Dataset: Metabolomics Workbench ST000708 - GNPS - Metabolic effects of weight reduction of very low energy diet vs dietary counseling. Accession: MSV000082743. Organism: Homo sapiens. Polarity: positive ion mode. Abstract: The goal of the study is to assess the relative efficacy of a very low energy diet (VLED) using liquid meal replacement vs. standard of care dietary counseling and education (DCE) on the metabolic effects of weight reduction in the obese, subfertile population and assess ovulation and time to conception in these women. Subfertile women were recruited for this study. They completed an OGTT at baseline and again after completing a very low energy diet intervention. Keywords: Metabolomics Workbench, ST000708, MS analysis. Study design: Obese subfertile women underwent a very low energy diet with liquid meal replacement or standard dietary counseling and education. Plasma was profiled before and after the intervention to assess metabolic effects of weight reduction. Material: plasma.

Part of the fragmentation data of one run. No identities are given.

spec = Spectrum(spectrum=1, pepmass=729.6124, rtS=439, mzs=np.array([294.3179,307.2997,337.2744,338.2781,392.2935,393.2963,460.2810,461.2867,588.5435,711.5490]), intensities=np.array([0.04,0.04,1.00,1.00,0.51,0.53,0.07,0.07,0.48,0.07]))

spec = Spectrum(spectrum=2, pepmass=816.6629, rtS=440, mzs=np.array([88.1118,184.0718,185.0763,186.0760,337.2733,338.2795,392.2884,393.3000,461.2851,588.5360,588.5635,631.5446,633.5333,675.5474,728.5388,728.5750,729.5582,757.4930,757.5272,758.5464,758.5745,783.4856]), intensities=np.array([0.04,0.64,0.13,0.07,0.16,0.15,0.15,0.05,0.05,0.06,0.05,0.04,0.07,0.05,0.08,0.09,1.00,0.08,0.05,0.05,0.42,0.08]))

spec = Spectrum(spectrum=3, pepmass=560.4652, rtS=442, mzs=np.array([285.2417,286.2459,287.2518,287.2810,313.2743,314.2765,314.2956,315.2750,524.4751,525.4803,560.4694]), intensities=np.array([0.14,0.30,0.21,0.05,0.18,0.20,0.05,0.29,0.11,1.00,0.24]))

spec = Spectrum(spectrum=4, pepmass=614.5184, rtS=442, mzs=np.array([100.1103,252.9840,266.9998,271.2032,279.1106,281.0120,295.0268,297.0130,309.0560,335.1763,343.0921,549.3434,555.1529,563.3407,563.3642,579.3647,579.3865,597.3755,597.3985,605.3199,605.3453]), intensities=np.array([0.63,0.22,0.35,0.12,0.17,1.00,0.43,0.13,0.18,0.05,0.09,0.12,0.18,0.65,0.12,0.72,0.18,0.24,0.24,0.54,0.31]))

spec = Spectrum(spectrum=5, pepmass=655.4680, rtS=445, mzs=np.array([88.1132,265.2669,638.3138,655.4702]), intensities=np.array([0.12,0.09,0.09,1.00]))

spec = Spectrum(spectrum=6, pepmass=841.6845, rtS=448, mzs=np.array([184.0744,363.2919,392.2863,486.2704,613.5491,656.5711,754.5804,781.4681,781.4994]), intensities=np.array([0.12,0.24,0.14,0.05,0.18,0.04,1.00,0.04,0.04]))

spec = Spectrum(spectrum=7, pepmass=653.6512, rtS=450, mzs=np.array([88.1125,264.2628,548.5479,554.5560,566.5545,617.4973,653.6568]), intensities=np.array([0.32,0.04,0.13,0.04,0.07,0.02,1.00]))

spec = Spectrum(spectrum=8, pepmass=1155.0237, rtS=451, mzs=np.array([588.5355,589.4772,589.5300,1155.0322]), intensities=np.array([1.00,0.12,0.04,0.63]))

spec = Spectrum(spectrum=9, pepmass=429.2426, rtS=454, mzs=np.array([88.1147,102.1285,165.0901,177.0899,341.0231,383.3306]), intensities=np.array([0.04,0.22,1.00,0.06,0.09,0.18]))

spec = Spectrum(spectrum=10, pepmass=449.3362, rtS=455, mzs=np.array([59.0627,449.3368]), intensities=np.array([0.62,1.00]))

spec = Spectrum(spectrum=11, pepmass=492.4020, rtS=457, mzs=np.array([100.1109,101.1160,102.1281,251.0412,307.1068,363.1777,391.2929,419.2386,419.2705,475.2963,492.4018]), intensities=np.array([0.07,0.10,0.97,0.06,0.21,0.30,0.05,0.21,0.07,0.52,1.00]))

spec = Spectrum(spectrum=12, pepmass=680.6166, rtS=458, mzs=np.array([439.2051,495.2669,551.3286,607.3927,663.4539]), intensities=np.array([0.07,0.24,0.27,0.37,1.00]))

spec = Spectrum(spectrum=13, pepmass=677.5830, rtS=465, mzs=np.array([59.0628,579.5369,616.1713,617.1621,617.1855,675.4528,677.5839]), intensities=np.array([0.18,0.20,0.02,0.07,0.18,0.01,1.00]))

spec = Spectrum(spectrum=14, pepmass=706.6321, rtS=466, mzs=np.array([88.1132,413.2850,565.5475,605.4694,671.5957,706.6343]), intensities=np.array([0.74,0.07,0.10,0.04,0.09,1.00]))

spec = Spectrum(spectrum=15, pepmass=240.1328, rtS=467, mzs=np.array([84.0787,85.0409,127.0865,139.0147,149.0184,156.0693,177.0570,198.0958]), intensities=np.array([0.04,0.79,1.00,0.05,0.05,0.06,0.08,0.17]))

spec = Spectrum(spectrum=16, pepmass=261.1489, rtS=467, mzs=np.array([98.9761,99.9796,140.0016,140.9677,141.0018,158.9967,159.0207,159.0334,159.0514,160.0288,177.0692,201.0588,220.0558]), intensities=np.array([1.00,0.31,0.18,0.04,0.24,0.14,0.07,0.29,0.16,0.15,0.07,0.05,0.05]))

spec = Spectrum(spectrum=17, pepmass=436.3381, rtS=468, mzs=np.array([88.1253,149.0238,279.1586,352.1664,391.2872]), intensities=np.array([0.09,1.00,0.05,0.06,0.81]))

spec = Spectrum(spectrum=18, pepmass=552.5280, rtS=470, mzs=np.array([264.2678,264.2953,282.2763,534.5278,535.5276,552.5305]), intensities=np.array([0.94,0.05,0.17,0.38,0.05,1.00]))

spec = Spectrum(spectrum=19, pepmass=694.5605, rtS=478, mzs=np.array([100.1118,321.2102,322.2116,579.5319,634.4750]), intensities=np.array([0.22,0.06,0.05,1.00,0.13]))

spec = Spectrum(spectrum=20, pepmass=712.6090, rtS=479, mzs=np.array([123.1145,321.2620,337.1920,339.2900,365.3079,411.3186,439.3412,453.3609,467.3747,523.4788,537.4783,551.4946,652.1693,652.4684,695.5385,712.6020]), intensities=np.array([0.02,0.02,0.03,0.04,0.03,0.16,0.41,0.02,0.44,0.30,0.09,0.08,0.03,0.03,0.07,1.00]))

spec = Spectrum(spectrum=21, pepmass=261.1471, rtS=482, mzs=np.array([54.9880,98.9751,99.9771,139.9992,140.0426,141.0063,141.0378,158.9938,159.0303,159.9967,160.0358,178.0623,200.0605,201.0549,201.0909,261.1509]), intensities=np.array([0.16,1.00,0.25,0.30,0.05,0.16,0.16,0.25,0.36,0.17,0.15,0.09,0.09,0.15,0.37,0.14]))

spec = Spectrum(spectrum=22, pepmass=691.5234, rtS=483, mzs=np.array([301.1348,391.3165,400.3217,413.2693,417.3396,576.5053,674.4854,674.5642,691.5212]), intensities=np.array([0.01,0.04,0.02,0.04,0.02,0.16,0.03,0.02,1.00]))

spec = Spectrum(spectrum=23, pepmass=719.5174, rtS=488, mzs=np.array([262.2473,319.1894,321.1943,321.2125,337.2605,375.2203,584.5807,602.5922,604.5115,604.5546,620.5875,659.4916]), intensities=np.array([0.07,0.40,0.09,0.47,0.07,0.19,0.05,0.28,0.07,0.11,0.16,1.00]))

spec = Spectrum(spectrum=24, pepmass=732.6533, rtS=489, mzs=np.array([88.1117,133.0827,184.0714,313.2706,341.3018,369.3409,591.5579,715.5374,732.6522]), intensities=np.array([0.54,0.15,0.32,0.06,0.51,0.18,0.40,0.20,1.00]))

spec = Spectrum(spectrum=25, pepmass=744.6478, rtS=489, mzs=np.array([100.1121,184.0712,185.0730,219.1741,344.1961,428.3053,430.3401,499.3816,603.5375,628.5322,629.5499,643.5248,684.4872,684.5367,709.5263,744.6437]), intensities=np.array([0.41,0.40,0.08,0.05,0.13,0.16,0.21,0.06,1.00,0.05,0.10,0.74,0.15,0.07,0.06,0.97]))

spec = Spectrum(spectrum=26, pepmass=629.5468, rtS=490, mzs=np.array([59.0616,262.2581,263.2375,263.2558,264.2704,265.2716,599.5997,611.5510,611.5958,611.6145,629.5450]), intensities=np.array([0.01,0.15,0.02,0.07,0.16,0.09,0.04,0.15,0.10,0.04,1.00]))

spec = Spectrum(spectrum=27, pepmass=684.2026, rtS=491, mzs=np.array([147.0654,207.0291,221.0852,267.0042,281.0488,341.0160,355.0711,400.9890,429.0869,684.2021]), intensities=np.array([0.01,0.03,0.05,0.02,0.04,0.19,0.15,0.02,0.27,1.00]))

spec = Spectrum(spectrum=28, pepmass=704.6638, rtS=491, mzs=np.array([59.0623,100.1135,704.6667]), intensities=np.array([0.07,0.02,1.00]))

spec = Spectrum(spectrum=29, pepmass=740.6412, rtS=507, mzs=np.array([350.3402,439.3551,453.3668,467.3724,551.5037,620.5245,680.4825,680.5014,680.5351,740.6327]), intensities=np.array([0.03,0.02,0.02,0.53,0.21,0.07,0.03,0.05,0.09,1.00]))

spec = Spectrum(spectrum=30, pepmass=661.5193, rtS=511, mzs=np.array([661.4175,661.4743,661.5178,661.5724,661.6170]), intensities=np.array([0.22,0.01,1.00,0.12,0.01]))
